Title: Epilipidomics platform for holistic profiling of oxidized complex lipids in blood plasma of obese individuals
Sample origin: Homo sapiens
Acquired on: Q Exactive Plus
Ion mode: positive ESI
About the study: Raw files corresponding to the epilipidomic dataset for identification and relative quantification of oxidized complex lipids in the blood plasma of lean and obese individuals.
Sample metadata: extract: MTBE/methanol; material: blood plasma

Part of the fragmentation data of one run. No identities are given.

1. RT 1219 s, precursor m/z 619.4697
60.060 47
62.906 47
96.131 45
106.971 53
283.264 100
348.323 47
349.374 47
467.235 53
478.983 55

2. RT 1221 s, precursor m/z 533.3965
54.892 27
55.019 72
57.071 49
71.086 25
89.006 61
143.016 65
184.081 30
263.164 100
379.317 27
510.426 32

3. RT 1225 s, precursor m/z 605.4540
71.039 6
71.405 100
97.704 21
119.931 5
160.553 6
237.109 16

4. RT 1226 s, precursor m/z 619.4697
52.303 5
65.925 6
71.114 6
71.390 17
71.394 100
97.707 25
130.370 7
143.008 7
146.159 6
260.461 7

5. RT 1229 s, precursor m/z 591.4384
57.071 85
71.087 86
89.061 100
178.927 82
278.032 77
282.168 94
558.445 82

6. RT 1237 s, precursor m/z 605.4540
57.071 68
69.071 67
109.101 51
215.992 43
237.110 100
299.949 40

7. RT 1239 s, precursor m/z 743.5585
55.055 6
57.071 11
69.071 6
71.086 9
85.102 10
146.982 7
161.132 6
184.074 5
227.844 9
357.203 20
375.214 100
504.943 7
700.952 6
743.556 18

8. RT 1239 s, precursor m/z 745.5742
60.082 6
86.097 28
104.107 2
125.000 15
184.073 100
185.077 7

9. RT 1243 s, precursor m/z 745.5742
60.082 7
69.071 2
71.074 2
86.097 27
95.086 3
125.000 16
184.073 100
185.077 8
227.857 2
376.219 3
377.229 2

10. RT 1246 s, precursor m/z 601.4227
51.876 6
57.071 7
71.418 100
73.513 5
84.156 5
88.747 5
92.368 5
97.703 15
97.710 10
107.150 5
192.793 5
230.291 5

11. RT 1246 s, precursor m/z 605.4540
67.055 59
69.071 67
71.086 100
85.102 64
166.930 49
178.019 53
237.109 73
281.111 63

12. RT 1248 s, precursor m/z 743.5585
57.071 9
71.074 5
71.086 5
81.071 7
109.102 7
180.885 5
357.202 14
375.214 100
410.053 6
743.558 20

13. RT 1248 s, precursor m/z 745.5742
57.071 3
60.082 7
69.071 3
71.074 3
86.097 25
95.086 5
104.107 3
109.102 3
113.868 3
125.000 16
127.130 3
184.073 100
185.077 7
227.201 3
227.859 5
375.215 5
376.217 4
377.230 10
486.366 3
745.568 4

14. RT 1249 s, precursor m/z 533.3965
55.019 97
57.071 100
89.060 55
143.016 72
183.128 50
281.176 76

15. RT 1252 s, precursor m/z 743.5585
59.007 2
81.071 4
95.086 5
109.101 5
121.102 3
147.117 4
179.068 4
227.866 4
227.885 4
320.056 3
357.203 14
375.214 100
594.273 3
686.852 3
705.527 3
743.561 17

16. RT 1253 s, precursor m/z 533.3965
55.019 96
57.071 100
81.043 59
89.006 90
263.163 93
317.771 78
335.225 66
455.431 70
479.969 65

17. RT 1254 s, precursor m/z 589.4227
89.963 35
95.086 33
96.876 36
160.207 30
193.014 100
209.264 33
221.114 33
319.154 43

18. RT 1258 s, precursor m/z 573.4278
57.071 84
81.070 61
83.086 57
95.086 100
109.102 71
127.925 80

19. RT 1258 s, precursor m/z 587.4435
67.929 93
89.060 91
361.710 90
440.764 100
576.433 95

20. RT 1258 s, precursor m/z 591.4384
69.070 78
69.931 56
71.086 100
81.070 97
95.086 64
185.975 71
367.783 68
368.857 92
540.995 97

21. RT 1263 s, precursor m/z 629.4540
50.581 5
69.433 6
71.388 13
71.392 100
75.106 6
78.282 6
81.071 6
84.777 5
96.223 7
97.704 20
181.666 7

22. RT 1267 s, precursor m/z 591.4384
65.043 53
69.071 100
86.998 56
89.060 81
95.086 75
395.778 50
397.335 60

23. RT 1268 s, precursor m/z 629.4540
69.813 5
71.392 100
74.185 6
78.555 5
80.945 5
84.183 6
97.703 11
97.709 12
105.104 5
117.673 5
128.194 5
134.509 6
148.487 5
233.339 5
269.556 5
406.149 6

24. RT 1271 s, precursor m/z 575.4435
55.055 32
57.071 40
67.055 54
69.071 45
71.086 29
81.071 75
95.086 100
109.102 33
154.945 32
169.789 28
219.237 31
368.272 27

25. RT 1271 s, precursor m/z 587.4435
56.437 5
57.071 6
57.232 6
71.436 100
87.500 6
96.409 6
97.702 11
97.708 14
138.094 6
147.372 6
217.362 6
570.012 6

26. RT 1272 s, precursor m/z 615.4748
57.071 73
71.086 59
83.086 40
85.102 87
89.060 67
95.086 100
97.102 45
105.001 86
109.102 56
219.080 37
225.061 39
285.791 39
461.358 45

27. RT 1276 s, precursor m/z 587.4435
110.958 90
114.849 100
245.277 80
278.714 89
388.353 90

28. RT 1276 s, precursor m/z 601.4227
55.055 31
57.071 50
67.055 100
69.071 63
71.086 37
80.958 30
81.070 69
83.086 53
89.060 43
93.070 32
95.086 95
97.102 29
109.101 34
135.893 30
165.026 29
422.992 30
556.453 34

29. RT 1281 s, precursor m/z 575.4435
50.970 66
57.071 59
69.071 100
93.071 86
95.086 82
126.142 61
199.204 84
435.870 85

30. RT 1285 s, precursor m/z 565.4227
61.077 2
85.101 3
97.065 2
232.056 2
281.295 14
282.247 4
282.279 95
282.312 2
299.305 3
309.327 17
310.274 5
310.310 100
327.336 3
462.027 2

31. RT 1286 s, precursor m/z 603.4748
56.076 46
57.071 72
67.055 85
69.071 100
81.070 64
109.102 63
233.887 60
354.111 57
394.964 57
443.294 61
553.615 66

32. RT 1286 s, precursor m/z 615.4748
57.071 60
57.921 39
67.055 46
71.086 100
81.071 56
83.086 41
85.102 55
89.060 76
95.086 85
169.159 63
216.956 37
513.433 36
525.857 40
543.191 36

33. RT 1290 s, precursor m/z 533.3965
57.071 100
95.049 33
179.107 44
263.163 47
526.200 31

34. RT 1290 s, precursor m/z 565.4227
57.071 3
61.077 2
71.086 2
281.294 15
282.279 100
299.305 4
309.327 14
310.310 95
327.338 3

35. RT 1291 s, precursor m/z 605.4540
57.071 100
67.055 44
71.086 53
73.029 72
81.070 66
85.102 43
93.071 44
94.895 36
95.086 87
97.101 35
182.085 40
340.691 45
517.457 54
540.021 40

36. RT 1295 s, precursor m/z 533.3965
55.019 2
57.071 18
58.074 3
71.086 8
85.102 3
89.020 2
107.050 100
108.053 46
109.055 7
121.065 4
122.069 2
149.060 29
150.063 17
150.103 2
151.065 3
151.164 2
163.112 10
164.115 11
220.179 2
263.164 3

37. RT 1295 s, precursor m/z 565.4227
57.071 6
69.071 3
95.086 4
135.912 3
135.923 3
281.295 20
282.279 100
299.305 5
309.326 15
310.310 100
413.801 3
450.943 3
460.876 3

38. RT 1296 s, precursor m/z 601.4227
57.071 52
89.060 100
95.086 68
150.131 52
181.818 52
230.042 59
273.177 53
343.116 64
542.251 52
562.667 57

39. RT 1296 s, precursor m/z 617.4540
59.980 6
86.097 100
86.909 16
87.100 12
144.935 7
145.158 7
145.905 7
255.270 8
269.778 6
279.240 6

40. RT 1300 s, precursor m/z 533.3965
57.071 14
58.074 3
71.086 6
85.102 4
107.050 100
108.053 44
109.056 6
121.065 4
149.060 27
150.063 19
151.066 5
163.112 9
164.116 7
